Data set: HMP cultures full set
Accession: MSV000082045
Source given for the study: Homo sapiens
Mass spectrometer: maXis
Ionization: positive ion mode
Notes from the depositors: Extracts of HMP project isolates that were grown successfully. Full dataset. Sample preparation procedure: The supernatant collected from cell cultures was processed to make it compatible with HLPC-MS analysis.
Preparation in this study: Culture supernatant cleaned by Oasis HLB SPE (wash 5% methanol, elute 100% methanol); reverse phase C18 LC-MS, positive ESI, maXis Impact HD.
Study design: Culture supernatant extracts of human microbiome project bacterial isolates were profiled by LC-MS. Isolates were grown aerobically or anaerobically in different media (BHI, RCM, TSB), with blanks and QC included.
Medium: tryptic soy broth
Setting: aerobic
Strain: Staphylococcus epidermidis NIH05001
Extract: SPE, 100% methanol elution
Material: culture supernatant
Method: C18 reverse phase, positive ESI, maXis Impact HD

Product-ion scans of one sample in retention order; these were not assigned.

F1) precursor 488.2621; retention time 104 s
"Product m/z","Relative"
"84.0400","3"
"86.0912","9"
"98.0555","8"
"101.0663","4"
"111.0800","3"
"116.0702","4"
"120.0776","52"
"121.0806","9"
"126.0532","7"
"129.1002","10"
"130.0488","7"
"133.0602","6"
"147.0761","30"
"148.0824","4"
"167.1152","4"
"197.1341","8"
"201.1279","4"
"215.1413","5"
"217.1353","51"
"218.1378","6"
"229.1599","7"
"242.1535","3"
"244.1323","100"
"245.1325","84"
"246.1389","18"
"247.1359","8"
"262.1068","7"
"274.1443","6"
"341.1898","76"
"342.1877","23"
"407.1683","3"
"455.1954","5"
"467.1919","3"
"485.2964","4"
"486.3387","3"
"488.2611","88"

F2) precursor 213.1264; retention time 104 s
"Product m/z","Relative"
"84.0409","5"
"86.0902","20"
"97.0604","6"
"105.0685","15"
"110.0695","6"
"111.0674","9"
"114.0899","6"
"116.0664","31"
"120.0742","9"
"125.0716","7"
"129.1022","15"
"153.0340","16"
"153.0719","3"
"166.9903","5"
"169.0739","5"
"176.0876","6"
"177.1413","9"
"185.1649","31"
"195.1208","7"
"213.1256","100"

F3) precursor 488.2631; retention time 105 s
"Product m/z","Relative"
"84.0374","7"
"84.0751","5"
"86.0909","11"
"98.0546","4"
"101.0674","4"
"102.0500","8"
"103.0475","5"
"110.0719","3"
"120.0781","68"
"126.0552","4"
"129.1007","5"
"130.0476","12"
"136.0774","3"
"147.0756","23"
"148.0581","6"
"149.0801","4"
"174.0943","3"
"181.1365","4"
"197.1310","7"
"217.1372","55"
"218.1409","9"
"227.1071","7"
"229.1595","6"
"243.1383","3"
"244.1336","100"
"245.0883","3"
"245.1328","81"
"246.1363","11"
"260.1678","6"
"262.1056","4"
"268.1695","5"
"274.1437","3"
"341.1889","61"
"342.1907","17"
"467.1842","4"
"488.2638","67"

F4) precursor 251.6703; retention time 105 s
"Product m/z","Relative"
"76.0241","7"
"84.0358","9"
"84.0753","100"
"86.0913","79"
"87.0924","21"
"98.0551","6"
"110.0637","8"
"111.0881","8"
"112.0364","6"
"112.0815","7"
"120.0797","11"
"129.0986","74"
"130.0386","6"
"130.0515","6"
"130.0833","9"
"130.1050","7"
"135.0902","8"
"141.0663","13"
"143.0845","7"
"143.1158","11"
"148.0570","10"
"152.1431","8"
"166.0917","6"
"185.0428","9"
"185.1313","7"
"192.1036","8"
"197.1716","8"
"198.1231","9"
"207.1511","7"
"211.1104","9"
"216.1304","15"
"226.1597","15"
"238.1328","6"
"242.1912","17"
"243.1971","8"
"244.1315","6"

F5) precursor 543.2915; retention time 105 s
"Product m/z","Relative"
"86.0912","8"
"115.0837","6"
"130.0471","3"
"143.1170","7"
"147.0752","4"
"187.0725","2"
"198.1251","5"
"226.1227","21"
"241.0853","3"
"244.1347","12"
"245.1323","3"
"258.1160","8"
"259.0986","7"
"268.1674","2"
"276.1282","3"
"300.1636","3"
"355.1706","2"
"356.1540","8"
"373.1815","100"
"374.1852","20"
"375.1839","3"
"456.2234","4"
"543.2914","6"

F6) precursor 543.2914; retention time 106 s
"Product m/z","Relative"
"84.0401","3"
"86.0919","4"
"115.0832","6"
"130.0477","4"
"143.1167","4"
"198.1262","4"
"226.1220","13"
"241.0875","3"
"244.1343","12"
"258.1133","9"
"259.0968","6"
"268.1697","2"
"276.1246","4"
"356.1504","5"
"373.1814","100"
"374.1838","17"
"375.1870","4"
"396.2372","2"
"543.2899","7"

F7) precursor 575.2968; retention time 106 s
"Product m/z","Relative"
"102.0511","3"
"115.0821","6"
"116.0677","3"
"120.0777","35"
"121.0822","3"
"126.0527","5"
"130.0482","4"
"187.1073","3"
"198.1248","12"
"213.1269","20"
"214.1291","4"
"216.1000","6"
"216.1263","7"
"217.0861","8"
"217.1371","21"
"218.1390","3"
"226.1231","12"
"227.1261","3"
"229.1233","4"
"234.1124","7"
"244.1318","5"
"245.1327","47"
"246.1380","8"
"313.1524","4"
"314.1480","4"
"323.1788","4"
"331.1692","37"
"332.1705","6"
"343.1901","3"
"402.2119","4"
"428.2258","39"
"429.2264","10"
"470.2529","7"
"489.2874","3"
"556.3253","3"
"575.2951","100"

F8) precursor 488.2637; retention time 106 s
"Product m/z","Relative"
"86.0903","19"
"98.0532","4"
"101.0659","3"
"102.0486","8"
"103.0494","4"
"120.0781","52"
"121.0801","7"
"126.0540","5"
"130.0468","11"
"132.0801","4"
"147.0759","31"
"195.1149","3"
"197.1293","7"
"201.1194","3"
"203.1059","3"
"217.1364","53"
"218.1325","7"
"226.0894","4"
"227.1043","7"
"229.1199","7"
"229.1566","4"
"244.1326","100"
"245.0787","6"
"245.1331","80"
"246.1390","7"
"261.1550","4"
"262.1111","4"
"274.1435","6"
"314.1658","3"
"340.1471","3"
"341.1898","64"
"342.1935","19"
"343.1954","5"
"470.3135","3"
"471.2448","3"
"488.2618","91"

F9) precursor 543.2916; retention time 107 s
"Product m/z","Relative"
"84.0405","2"
"86.0917","5"
"115.0853","7"
"130.0498","3"
"143.1164","5"
"148.0612","3"
"198.1258","4"
"226.1220","16"
"227.1266","2"
"241.0856","5"
"244.1341","7"
"258.1124","8"
"259.0969","5"
"276.1274","5"
"356.1527","7"
"373.1814","100"
"374.1852","13"
"396.2348","2"
"456.2223","2"
"543.2911","4"

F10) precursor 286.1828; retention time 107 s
"Product m/z","Relative"
"80.0439","6"
"84.0390","34"
"84.0761","7"
"86.0917","68"
"89.0560","5"
"90.0333","5"
"106.0454","18"
"110.0675","13"
"115.0804","11"
"116.0681","100"
"117.0669","7"
"120.0786","21"
"121.0812","9"
"126.0522","12"
"127.0836","7"
"129.1017","7"
"130.1027","8"
"141.0978","4"
"143.1159","52"
"171.1124","12"
"172.1163","5"
"173.1259","5"
"185.0666","5"
"193.0979","5"
"195.1167","9"
"197.1359","5"
"198.1193","5"
"206.1128","10"
"217.0858","8"
"217.1378","10"
"219.0849","5"
"229.1600","8"
"234.1261","5"
"243.0875","5"
"245.1339","11"
"269.1649","9"

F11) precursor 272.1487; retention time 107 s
"Product m/z","Relative"
"84.0392","100"
"84.0745","16"
"85.0638","6"
"86.0922","36"
"90.0509","8"
"91.0500","7"
"99.0826","6"
"102.0511","13"
"115.0845","43"
"116.0874","7"
"118.0909","8"
"122.0936","12"
"129.1022","17"
"130.0303","12"
"130.0475","47"
"130.0888","7"
"132.1029","7"
"143.1173","79"
"148.0573","11"
"156.0769","24"
"170.0665","11"
"171.1105","19"
"185.1082","7"
"197.1311","8"
"203.1145","7"
"204.1317","13"
"209.1072","7"
"214.1692","9"
"226.1245","15"
"226.1404","11"
"227.1324","8"
"233.0101","9"
"241.0889","21"
"242.0904","14"
"268.1738","8"
"270.0650","8"

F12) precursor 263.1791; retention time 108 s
"Product m/z","Relative"
"84.0391","5"
"84.0764","12"
"86.0912","83"
"87.0946","2"
"91.0502","5"
"98.0572","3"
"101.1024","3"
"103.0469","3"
"107.0491","3"
"114.0860","2"
"116.0676","65"
"117.0732","2"
"120.0779","67"
"121.0783","7"
"126.0542","9"
"129.1004","12"
"130.0849","10"
"145.0940","2"
"147.1133","11"
"157.1338","100"
"158.1357","5"
"167.1184","3"
"171.1129","15"
"173.0952","3"
"175.0896","7"
"185.1293","13"
"195.1129","6"
"203.0820","9"
"213.1291","5"
"226.1617","6"
"244.1707","75"
"245.0968","21"
"245.1753","10"
"246.1005","5"

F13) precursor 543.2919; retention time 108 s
"Product m/z","Relative"
"84.0401","2"
"86.0920","3"
"115.0837","8"
"130.0480","4"
"143.1187","4"
"147.0792","2"
"148.0581","2"
"198.1283","6"
"226.1221","17"
"241.0865","4"
"244.1345","7"
"258.1133","11"
"259.0988","7"
"276.1235","4"
"356.1518","5"
"373.1819","100"
"374.1851","15"
"375.1930","2"
"396.2352","3"
"543.2922","5"

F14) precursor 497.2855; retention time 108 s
"Product m/z","Relative"
"127.0849","21"
"128.0878","2"
"133.0595","3"
"155.0819","16"
"213.0950","3"
"230.1177","100"
"231.1198","8"
"240.1779","3"
"244.1342","3"
"268.1714","6"
"365.2286","2"
"497.2850","10"

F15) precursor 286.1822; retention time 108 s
"Product m/z","Relative"
"84.0395","7"
"84.0726","4"
"86.0909","42"
"87.0969","3"
"93.0476","4"
"97.0732","3"
"106.0484","13"
"110.0692","19"
"111.0706","5"
"115.0858","3"
"116.0685","100"
"117.0730","3"
"120.0772","24"
"123.0498","3"
"129.1001","13"
"132.0757","3"
"143.1170","32"
"156.0773","7"
"167.1155","3"
"168.1230","3"
"171.1130","10"
"195.1143","4"
"197.0967","5"
"199.0720","3"
"201.1281","4"
"210.0868","4"
"213.1595","3"
"217.0850","8"
"217.1380","5"
"231.1171","3"
"235.1197","6"
"245.1249","5"
"246.1381","4"
"248.1297","3"
"250.1425","4"
"265.1696","3"

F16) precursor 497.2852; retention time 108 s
"Product m/z","Relative"
"86.0921","3"
"127.0847","8"
"155.0819","14"
"230.1180","100"
"231.1199","10"
"240.1753","3"
"268.1709","4"
"365.2292","2"
"497.2852","10"

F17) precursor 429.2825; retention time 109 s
"Product m/z","Relative"
"86.0918","28"
"87.0952","4"
"110.0687","3"
"136.0728","2"
"183.1507","3"
"197.1313","2"
"199.1819","14"
"201.1275","4"
"203.1058","100"
"204.1106","6"
"205.1125","4"
"217.1225","7"
"218.1256","3"
"227.1774","5"

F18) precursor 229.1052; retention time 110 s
"Product m/z","Relative"
"84.0391","6"
"84.0753","3"
"112.1091","2"
"116.0714","2"
"117.0733","2"
"125.0698","42"
"125.1249","2"
"126.0737","6"
"129.0970","5"
"153.1016","17"
"156.0831","2"
"157.1107","2"
"158.0268","4"
"158.0978","3"
"169.1756","2"
"181.0992","100"
"182.1012","2"
"190.0937","3"
"202.0932","2"
"212.0431","9"
"229.1061","44"

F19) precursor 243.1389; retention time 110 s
"Product m/z","Relative"
"84.0390","32"
"84.0748","5"
"86.0911","100"
"87.0948","7"
"102.0527","3"
"110.0683","4"
"111.0836","3"
"116.0690","5"
"120.0798","8"
"124.1126","2"
"127.0807","2"
"129.0646","13"
"130.0483","8"
"132.0991","3"
"139.9917","2"
"167.0548","2"
"169.1352","3"
"171.0928","2"
"197.1308","56"
"198.1337","10"
"212.1482","3"
"215.1382","3"
"217.1364","4"
"225.1267","16"
"226.1302","2"
"227.1061","3"
"228.1753","3"
"243.1407","9"

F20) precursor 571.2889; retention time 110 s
"Product m/z","Relative"
"84.0770","5"
"86.0898","5"
"101.0684","6"
"116.0681","12"
"120.0793","22"
"143.0468","5"
"185.0571","18"
"187.1111","100"
"188.1131","13"
"198.1172","6"
"212.1060","5"
"213.1265","39"
"213.1639","8"
"214.1310","5"
"215.1444","24"
"216.1310","14"
"217.1334","13"
"226.1223","9"
"228.1409","6"
"240.0983","5"
"244.1352","5"
"245.1331","17"
"256.1350","12"
"268.0989","20"
"286.1115","21"
"286.1815","5"
"316.1969","7"
"328.2306","7"
"331.1692","17"
"357.1873","38"
"367.1710","26"
"368.1771","5"
"385.1821","19"
"386.1826","6"
"428.2269","22"
"519.2968","5"

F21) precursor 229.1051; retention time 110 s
"Product m/z","Relative"
"84.0402","3"
"125.0694","30"
"126.0706","2"
"129.1013","5"
"153.0675","3"
"153.1031","13"
"181.0993","100"
"182.1059","10"
"211.1177","2"
"212.0419","2"
"229.1045","27"

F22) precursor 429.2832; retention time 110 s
"Product m/z","Relative"
"86.0918","17"
"110.0691","2"
"199.1838","14"
"203.1063","100"
"204.1090","8"
"217.1234","7"
"227.1803","4"

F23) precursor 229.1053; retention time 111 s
"Product m/z","Relative"
"84.0396","5"
"84.0768","2"
"104.0480","2"
"125.0692","34"
"126.0723","3"
"129.1010","3"
"153.0670","4"
"153.1026","14"
"181.0993","100"
"182.1030","12"
"212.0398","3"
"229.1056","50"

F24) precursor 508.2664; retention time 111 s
"Product m/z","Relative"
"83.0542","2"
"84.0387","1"
"86.0912","9"
"93.0401","2"
"95.0568","1"
"110.0683","47"
"111.0720","1"
"120.0792","2"
"138.0658","1"
"141.0645","1"
"143.1183","1"
"156.0748","2"
"169.0596","1"
"181.1100","1"
"209.1128","1"
"227.1201","14"
"373.2057","1"
"391.2211","7"
"392.2223","2"
"419.2160","13"
"420.2207","2"
"437.2279","2"
"490.2572","3"
"508.2666","100"

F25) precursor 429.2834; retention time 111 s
"Product m/z","Relative"
"84.0385","3"
"84.0758","4"
"86.0906","18"
"110.0707","3"
"148.0614","3"
"185.1666","3"
"199.1832","11"
"203.1061","100"
"204.1093","4"
"217.1206","7"
"227.1810","7"
"427.2236","2"
"429.2813","2"

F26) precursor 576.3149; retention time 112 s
"Product m/z","Relative"
"110.0688","38"
"116.0678","12"
"120.0789","43"
"126.0538","8"
"155.0945","18"
"187.1087","7"
"195.1168","7"
"198.1160","9"
"203.1084","8"
"207.1269","13"
"213.1263","51"
"214.1293","9"
"216.1260","17"
"217.1275","49"
"226.1252","22"
"235.1232","19"
"245.1335","47"
"249.1027","9"
"259.1401","8"
"266.1310","32"
"314.1798","100"
"314.6595","9"
"315.1807","14"
"325.1838","8"
"331.1716","52"
"332.1712","10"
"363.1878","18"
"419.7322","34"
"420.2328","11"
"428.2286","45"
"429.2318","11"
"468.2634","13"
"519.2951","7"
"573.3295","10"
"574.3315","7"
"576.3156","69"

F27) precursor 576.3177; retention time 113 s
"Product m/z","Relative"
"84.0394","7"
"86.0909","4"
"98.0576","4"
"101.0682","6"
"110.0692","29"
"120.0803","18"
"126.0523","5"
"155.0934","21"
"166.0646","5"
"203.1051","4"
"207.1281","7"
"208.1127","5"
"213.1289","29"
"214.1296","5"
"216.1262","10"
"217.1257","35"
"226.1255","8"
"235.1226","15"
"245.1346","23"
"246.1403","4"
"249.1011","7"
"266.1320","29"
"314.1808","100"
"314.6594","14"
"315.1836","17"
"331.1699","26"
"363.1900","15"
"405.7356","5"
"419.7312","21"
"420.2337","11"
"428.2279","29"
"429.2338","6"
"468.2604","15"
"468.7588","10"
"573.3356","6"
"576.3137","58"

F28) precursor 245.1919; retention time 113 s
"Product m/z","Relative"
"84.0402","12"
"84.0751","9"
"85.0821","2"
"86.0915","100"
"87.0949","11"
"103.0499","2"
"110.0802","2"
"112.0872","2"
"113.0676","2"
"117.0173","2"
"120.0768","16"
"126.0544","9"
"129.0613","2"
"130.0494","9"
"131.0511","2"
"132.0967","2"
"152.1345","2"
"170.1434","5"
"178.1037","2"
"181.1083","4"
"195.1256","2"
"197.1295","4"
"198.1353","15"
"199.1814","3"
"216.1414","3"
"217.1403","7"
"225.1262","2"
"226.1296","5"
"226.1611","3"
"228.1109","3"
"245.1955","9"

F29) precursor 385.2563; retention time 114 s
"Product m/z","Relative"
"84.0395","12"
"86.0912","17"
"101.0677","18"
"110.0686","46"
"155.0934","19"
"169.1360","16"
"183.1523","23"
"189.1266","11"
"197.1326","36"
"198.1352","4"
"199.1122","9"
"207.1293","5"
"211.1495","16"
"217.1238","20"
"235.1229","7"
"249.1069","7"
"259.1425","13"
"266.1321","22"
"267.1349","4"
"270.8251","5"
"271.1619","3"
"286.1843","100"
"287.1859","9"
"296.1672","13"
"301.1609","4"
"310.2203","8"
"314.1805","7"
"314.6601","83"
"315.1617","29"
"315.6612","7"
"349.1916","4"
"363.1895","47"
"363.6895","19"
"364.1935","5"
"378.8795","6"
"385.2564","62"

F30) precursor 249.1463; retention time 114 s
"Product m/z","Relative"
"84.0760","5"
"85.0745","4"
"86.0931","31"
"87.0522","11"
"103.0443","5"
"116.0839","4"
"118.0547","4"
"119.0977","5"
"125.0677","5"
"126.0541","6"
"127.0839","60"
"128.0855","15"
"129.0985","14"
"133.0616","7"
"147.0458","4"
"155.0813","100"
"156.0815","15"
"159.0659","4"
"169.1081","6"
"176.1001","5"
"176.1283","5"
"177.1048","4"
"183.1565","12"
"191.0732","4"
"197.0281","6"
"203.1229","7"
"212.1182","6"
"213.0917","40"
"214.0942","7"
"219.1353","5"
"221.0795","5"
"222.1641","5"
"224.1508","4"
"230.1348","6"
"236.1069","9"
"240.1792","35"

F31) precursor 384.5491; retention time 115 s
"Product m/z","Relative"
"84.0390","19"
"86.0917","23"
"101.0668","20"
"110.0686","81"
"111.0711","6"
"155.0943","29"
"169.1350","20"
"176.0824","5"
"183.1525","38"
"189.1264","16"
"197.1327","36"
"199.1115","5"
"207.1283","8"
"211.1478","20"
"217.1234","27"
"235.1268","11"
"237.1301","8"
"249.1058","12"
"259.1435","15"
"266.1322","34"
"267.1346","8"
"270.8263","7"
"286.1848","91"
"287.1893","14"
"296.1703","16"
"300.1522","6"
"301.1655","7"
"310.2241","6"
"314.1800","12"
"314.6610","100"
"315.1636","25"
"315.6666","5"
"363.1879","60"
"363.6913","16"
"364.1931","7"
"378.8785","5"

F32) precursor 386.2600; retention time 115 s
"Product m/z","Relative"
"84.0398","14"
"86.0911","16"
"98.0558","4"
"101.0675","17"
"110.0691","51"
"138.0663","4"
"155.0943","23"
"169.1357","21"
"183.1515","30"
"189.1262","12"
"197.1318","33"
"198.1331","5"
"199.1100","6"
"207.1284","7"
"211.1482","19"
"217.1230","21"
"235.1234","8"
"237.1320","6"
"249.1047","8"
"259.1420","14"
"266.1332","23"
"267.1335","5"
"270.8239","6"
"286.1844","100"
"287.1889","14"
"296.1698","12"
"300.1548","4"
"310.2218","9"
"314.1806","9"
"314.6605","87"
"315.1631","23"
"315.6609","5"
"363.1886","45"
"363.6919","14"
"364.1909","6"
"386.2599","13"

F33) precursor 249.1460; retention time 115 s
"Product m/z","Relative"
"86.0936","40"
"87.0478","6"
"88.0348","6"
"116.1012","11"
"120.0786","6"
"127.0867","45"
"130.0836","5"
"132.0905","7"
"141.0495","5"
"144.0303","7"
"150.0913","7"
"155.0844","100"
"156.0851","10"
"170.0695","5"
"178.0874","7"
"179.1184","7"
"181.0797","5"
"183.1553","4"
"185.0230","6"
"185.0912","12"
"185.1684","5"
"195.1483","6"
"206.1239","5"
"211.9805","6"
"212.1106","14"
"213.0891","57"
"214.1149","11"
"225.7906","9"
"226.1044","7"
"234.0887","9"
"235.1280","14"
"236.0132","6"
"240.1361","13"
"240.1813","26"

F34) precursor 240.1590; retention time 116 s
"Product m/z","Relative"
"81.0531","3"
"85.0804","4"
"86.0911","100"
"87.0947","15"
"95.0575","5"
"107.0553","3"
"110.0687","88"
"111.0734","6"
"120.0867","5"
"122.0683","3"
"125.1134","8"
"129.0981","3"
"136.1075","3"
"155.0812","6"
"158.1070","4"
"165.0775","4"
"166.0626","56"
"167.0654","7"
"169.1283","8"
"178.1356","25"
"179.1429","8"
"183.1468","4"
"185.0543","3"
"185.1674","3"
"188.9308","3"
"189.0845","6"
"190.1390","4"
"197.1357","7"
"207.1628","4"
"223.1624","28"
"225.1279","5"
"228.1936","6"
"229.1627","4"
"229.1899","4"
"234.1297","42"
"235.1289","18"

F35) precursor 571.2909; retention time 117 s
"Product m/z","Relative"
"84.0405","8"
"86.0915","19"
"110.0689","38"
"120.0788","23"
"155.0930","27"
"166.0604","7"
"171.1151","12"
"185.0587","32"
"187.1113","100"
"188.1107","7"
"198.1268","6"
"207.1305","14"
"209.1002","8"
"213.1285","51"
"214.1283","9"
"216.1284","17"
"217.1241","34"
"226.1268","12"
"235.1237","27"
"245.1339","20"
"249.1056","13"
"259.1439","9"
"266.1318","36"
"268.0997","25"
"286.1119","17"
"288.1988","60"
"314.1812","44"
"314.6617","10"
"331.1687","24"
"345.1759","7"
"363.1868","12"
"367.1744","21"
"385.1842","14"
"419.7296","20"
"428.2273","23"
"468.2622","7"

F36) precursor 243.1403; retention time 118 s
"Product m/z","Relative"
"84.0402","47"
"84.0720","3"
"86.0917","100"
"87.0924","3"
"97.0771","4"
"102.0520","4"
"113.0708","4"
"116.0613","3"
"120.0821","15"
"121.0899","5"
"126.0741","3"
"130.0509","12"
"130.0748","3"
"141.0681","5"
"141.1096","3"
"154.0789","4"
"157.1087","7"
"158.1002","6"
"167.1012","4"
"169.1276","4"
"174.0654","3"
"175.1220","3"
"189.0739","3"
"197.1311","86"
"198.1346","12"
"199.1759","3"
"215.1241","4"
"217.1415","8"
"221.0741","3"
"225.1289","75"
"226.1306","9"
"228.1875","5"
"229.1934","3"
"231.1276","3"
"235.1312","4"
"236.1371","3"

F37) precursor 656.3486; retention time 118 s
"Product m/z","Relative"
"86.0917","8"
"102.0523","3"
"116.0687","5"
"129.1008","7"
"130.0467","6"
"133.0607","14"
"147.0791","4"
"157.0987","20"
"167.0876","5"
"171.1160","7"
"176.0874","4"
"185.0946","13"
"185.1672","3"
"187.1127","3"
"199.1126","11"
"213.0921","6"
"213.1285","3"
"215.1422","5"
"221.1085","4"
"227.1076","13"
"244.0986","9"
"244.1364","12"
"278.1327","5"
"282.1528","7"
"288.2021","5"
"306.1293","9"
"324.1650","6"
"328.2315","5"
"391.1611","10"
"411.2034","7"
"472.2592","8"
"513.2729","3"
"524.2907","16"
"525.2947","4"
"569.3082","4"
"656.3475","100"

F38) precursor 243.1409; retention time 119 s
"Product m/z","Relative"
"84.0401","31"
"86.0920","67"
"87.0958","4"
"113.0634","2"
"120.0785","6"
"129.0645","5"
"129.1054","4"
"130.0481","7"
"141.0661","4"
"148.0599","2"
"165.1189","2"
"197.1325","91"
"198.1379","10"
"207.1165","3"
"217.1371","4"
"225.1291","100"
"226.1306","8"
"243.1389","7"

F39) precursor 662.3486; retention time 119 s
"Product m/z","Relative"
"86.0927","9"
"110.0687","5"
"129.1018","6"
"130.0492","5"
"133.0597","12"
"141.0664","15"
"147.0777","17"
"171.1141","7"
"176.0836","7"
"216.1045","5"
"221.1090","22"
"241.0913","6"
"244.0997","16"
"244.1357","25"
"249.1054","31"
"250.1101","5"
"258.1173","8"
"259.1028","7"
"260.1201","6"
"276.1295","5"
"278.1335","46"
"279.1358","6"
"306.1288","50"
"307.1336","11"
"373.2112","4"
"374.1364","7"
"391.1589","15"
"391.2249","9"
"419.2190","38"
"420.2215","8"
"490.2297","7"
"491.2307","4"
"513.2845","12"
"547.2616","4"
"660.3447","86"
"662.3497","100"

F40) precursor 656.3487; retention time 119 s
"Product m/z","Relative"
"86.0925","7"
"110.0676","4"
"116.0689","5"
"129.1022","3"
"130.0490","5"
"133.0596","12"
"141.0682","4"
"147.0786","3"
"157.0989","18"
"185.0957","13"
"199.1122","9"
"213.0929","5"
"221.1118","5"
"227.1092","19"
"241.0869","4"
"244.1013","7"
"244.1363","10"
"249.1059","5"
"259.0982","3"
"264.1442","3"
"278.1346","6"
"282.1539","4"
"288.1983","4"
"306.1305","8"
"324.1626","3"
"328.2323","3"
"374.1295","3"
"391.1563","6"
"411.1956","5"
"472.2557","8"
"490.2297","3"
"496.2945","4"
"513.2910","4"
"524.2895","12"
"569.3082","3"
"656.3477","100"
